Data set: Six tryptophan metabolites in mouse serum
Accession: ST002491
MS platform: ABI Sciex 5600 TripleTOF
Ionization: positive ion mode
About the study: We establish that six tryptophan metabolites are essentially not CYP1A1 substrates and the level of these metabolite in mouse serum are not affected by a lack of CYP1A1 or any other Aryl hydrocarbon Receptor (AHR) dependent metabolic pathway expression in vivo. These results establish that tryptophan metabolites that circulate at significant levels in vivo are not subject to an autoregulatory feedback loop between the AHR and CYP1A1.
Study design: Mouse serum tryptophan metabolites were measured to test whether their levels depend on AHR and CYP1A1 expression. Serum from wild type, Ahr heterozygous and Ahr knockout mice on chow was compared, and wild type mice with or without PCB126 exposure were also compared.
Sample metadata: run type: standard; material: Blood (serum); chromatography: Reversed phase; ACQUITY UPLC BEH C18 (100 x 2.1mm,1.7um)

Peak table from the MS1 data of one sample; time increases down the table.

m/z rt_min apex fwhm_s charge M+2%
505.3465 17.86 1.4e3 45 - -
784.0905 17.86 1.4e3 21 - -
860.6132 17.90 3.1e3 76 - -
786.5104 17.90 2.2e3 26 - -
842.5686 17.90 1.9e3 31 - -
421.2580 17.90 1.6e3 64 - -
785.0753 17.90 1.5e3 43 - -
788.6040 17.94 5.6e3 188 - -
787.5267 17.94 3.4e3 17 - -
624.5043 17.94 1.9e3 31 - -
803.9879 17.94 1.4e3 10 - -
421.2545 17.94 1.4e3 21 - -
760.5838 17.98 4.4e5 159 - -
794.6005 17.98 1.1e4 71 1 -
800.5742 17.98 4.7e3 10 - -
756.5490 17.98 3.8e3 97 - -
851.5793 17.98 3.3e3 12 - -
779.5571 17.98 2.1e3 29 - -
857.5755 17.98 2.1e3 26 - -
392.7843 17.98 1.5e3 31 - -
765.5254 18.02 8.8e3 86 - -
790.5465 18.02 2.3e3 21 - -
782.0643 18.02 1.8e3 12 - -
872.5528 18.02 1.3e3 29 - -
761.5874 18.06 4.2e5 33 - -
733.5559 18.06 1.4e4 114 - -
754.5346 18.06 3.5e3 116 - -
772.0757 18.06 2.4e3 40 - -
868.5371 18.06 2.2e3 17 - -
798.5493 18.06 1.4e3 36 - -
861.6182 18.06 1.3e3 67 - -
798.5965 18.10 4.7e3 176 - -
789.5517 18.10 1.8e3 26 2 -
766.5734 18.10 1.3e3 17 - -
785.5872 18.14 1.8e5 173 - -
773.5876 18.14 1.1e4 190 - -
819.5968 18.14 6.1e3 169 - -
864.5140 18.14 1.6e3 31 - -
863.5169 18.14 1.5e3 26 - -
817.5881 18.14 1.4e3 71 - -
764.5212 18.18 1.7e4 83 - -
339.1827 18.18 3.3e3 140 - -
776.5709 18.18 2.7e3 21 - -
792.0565 18.18 1.8e3 31 - -
901.5000 18.18 1.8e3 19 - -
814.0577 18.18 1.6e3 14 - -
781.5481 18.18 1.6e3 40 - -
758.1657 18.22 3.4e3 64 - -
764.5972 18.22 3.0e3 57 - -
801.0451 18.22 2.1e3 50 2 -
796.5851 18.26 7.1e3 162 - -
771.5729 18.26 3.2e3 126 - -
786.5053 18.26 2.5e3 14 1 -
637.3061 18.26 2.4e3 14 - -
412.2682 18.26 2.3e3 19 - -
809.6521 18.26 1.9e3 36 - -
783.0806 18.30 2.4e3 36 - -
844.5285 18.30 1.9e3 19 - -
796.0634 18.30 1.8e3 31 - -
409.2582 18.30 1.3e3 19 - -
781.0714 18.30 1.3e3 17 - -
815.5585 18.30 1.2e3 14 - -
795.6051 18.33 3.8e3 48 - -
420.7558 18.33 2.3e3 152 - -
755.5372 18.33 1.9e3 76 - -
806.0640 18.33 1.7e3 31 - -
759.1740 18.33 1.7e3 14 - -
798.5387 18.33 1.3e3 19 - -
821.0459 18.33 1.3e3 21 - -
392.7807 18.33 1.3e3 29 - -
623.5025 18.37 2.2e3 78 - -
840.5191 18.37 1.9e3 21 - -
799.5448 18.37 1.5e3 31 - -
818.5928 18.41 1.1e4 152 - -
865.5130 18.41 1.7e3 17 - -
802.0433 18.41 1.6e3 19 - -
718.5744 18.41 1.6e3 31 1 -
782.0670 18.41 1.3e3 14 - -
826.5709 18.41 1.2e3 21 - -
769.5568 18.41 1.2e3 17 - -
783.0669 18.45 3.2e3 67 1 19
800.5444 18.45 2.6e3 81 - -
809.0817 18.45 1.4e3 17 - -
768.5484 18.45 1.4e3 26 - -
841.5778 18.49 1.7e3 43 - -
850.5917 18.49 1.7e3 7 - -
762.5902 18.53 6.3e4 159 - -
504.3440 18.53 2.9e3 109 - -
496.4195 18.53 2.9e3 26 1 -
822.5961 18.53 2.8e3 67 - -
882.4924 18.53 2.4e3 48 1 -
789.0439 18.53 2.0e3 45 2 -
824.5736 18.53 1.8e3 29 - -
413.3244 18.53 1.5e3 38 - -
458.3521 18.53 1.4e3 12 - -
802.5920 18.57 2.9e3 29 - -
457.3487 18.57 2.6e3 29 - -
452.3946 18.57 2.3e3 14 1 -
748.5753 18.57 2.0e3 57 - -
408.7565 18.57 2.0e3 31 - -
501.3743 18.57 1.6e3 31 - -
863.5128 18.57 1.4e3 17 - -
737.5753 18.57 1.3e3 33 - -
792.5656 18.61 6.6e3 40 - -
840.5688 18.61 2.4e3 36 - -
829.5612 18.61 1.5e3 17 - -
805.0619 18.61 1.4e3 31 - -
789.6101 18.61 1.4e3 26 - -
419.7562 18.65 1.6e3 36 - -
380.2105 18.65 1.4e3 10 - -
761.4189 18.65 1.3e3 14 - -
770.6016 18.69 3.3e3 71 - -
801.5824 18.69 1.9e3 86 - -
540.4458 18.69 1.7e3 19 - -
757.5508 18.69 1.6e3 40 - -
808.0704 18.69 1.5e3 29 - -
780.0616 18.73 2.2e3 86 - -
799.5441 18.73 1.6e3 48 - -
802.5443 18.73 1.3e3 21 2 -
823.5435 18.77 1.7e3 29 - -
842.5760 18.77 1.4e3 36 - -
810.5988 18.81 4.8e4 143 - -
812.6056 18.81 8.4e3 95 - -
341.1779 18.81 1.8e3 78 - -
782.0532 18.81 1.4e3 17 - -
411.2617 18.81 1.4e3 38 - -
804.0542 18.81 1.3e3 17 - -
801.5684 18.85 3.3e3 12 - -
776.5731 18.85 1.8e3 40 - -
822.5408 18.85 1.6e3 45 - -
850.5789 18.85 1.3e3 17 - -
864.5308 18.85 1.3e3 12 - -
407.7561 18.89 1.9e3 119 - -
742.5432 18.89 1.9e3 40 - -
788.5395 18.89 1.6e3 26 - -
802.5518 18.89 1.3e3 29 - -
906.4887 18.89 1.2e3 29 - -
750.5416 18.93 3.3e3 59 - -
782.0913 18.93 1.7e3 29 - -
813.5492 18.93 1.7e3 38 - -
851.5551 18.93 1.6e3 31 - -
786.4922 18.93 1.6e3 24 - -
814.5548 18.93 1.5e3 24 - -
866.5265 18.93 1.3e3 24 - -
416.7845 18.93 1.3e3 24 - -
782.5672 18.97 1.0e5 76 1 -
811.6024 18.97 2.7e4 124 - -
746.5679 18.97 9.7e3 69 1 -
794.5661 18.97 6.9e3 48 - -
391.7812 18.97 3.4e3 109 2 -
791.5600 18.97 3.1e3 26 2 -
780.5542 18.97 2.7e3 43 1 -
790.5459 18.97 2.2e3 52 2 -
724.5246 18.97 1.8e3 40 - -
772.0742 18.97 1.8e3 31 - -
770.5657 18.97 1.7e3 33 - -
837.6229 18.97 1.5e3 19 - -
862.5162 18.97 1.4e3 67 - -
777.5802 18.97 1.4e3 36 - -
769.5482 18.97 1.4e3 17 - -
905.4924 18.97 1.2e3 17 - -
804.5506 19.01 1.1e4 48 1 -
399.7694 19.01 8.1e3 97 2 -
822.6013 19.01 2.4e3 12 1 -
813.6077 19.01 2.3e3 50 - -
758.1601 19.01 2.2e3 43 - -
795.0607 19.01 2.1e3 21 2 -
410.7619 19.01 2.0e3 36 - -
809.6461 19.01 1.7e3 21 - -
404.2822 19.01 1.4e3 45 - -
842.5229 19.01 1.3e3 29 - -
793.5879 19.01 1.3e3 24 - -
411.7691 19.05 4.8e3 36 2 -
793.5612 19.05 3.6e3 64 - -
826.5841 19.05 1.8e3 21 - -
891.5320 19.05 1.4e3 19 - -
845.5424 19.05 1.3e3 26 - -
814.5290 19.05 1.3e3 12 - -
751.5457 19.09 2.5e3 43 - -
768.5592 19.09 2.5e3 14 1 -
419.7523 19.09 1.6e3 43 2 -
402.7714 19.09 1.5e3 31 2 -
822.5538 19.09 1.4e3 17 - -
785.0809 19.09 1.3e3 17 - -
794.0578 19.09 1.2e3 33 - -
403.7801 19.13 2.2e3 52 - -
424.7770 19.13 2.0e3 50 2 -
798.5403 19.13 1.9e3 21 - -
804.0639 19.13 1.2e3 14 - -
213.8888 19.52 1.3e3 19 1 -
241.8839 19.56 6.5e3 19 1 8
122.9638 19.68 1.5e4 26 1 -
68.9934 19.68 4.7e3 26 - -
81.9372 19.68 3.3e3 26 - -
277.8602 19.68 1.4e3 21 - -
246.8622 19.72 4.2e3 19 - -
363.7897 19.72 2.5e3 21 - -
494.8111 19.72 1.7e3 24 - -
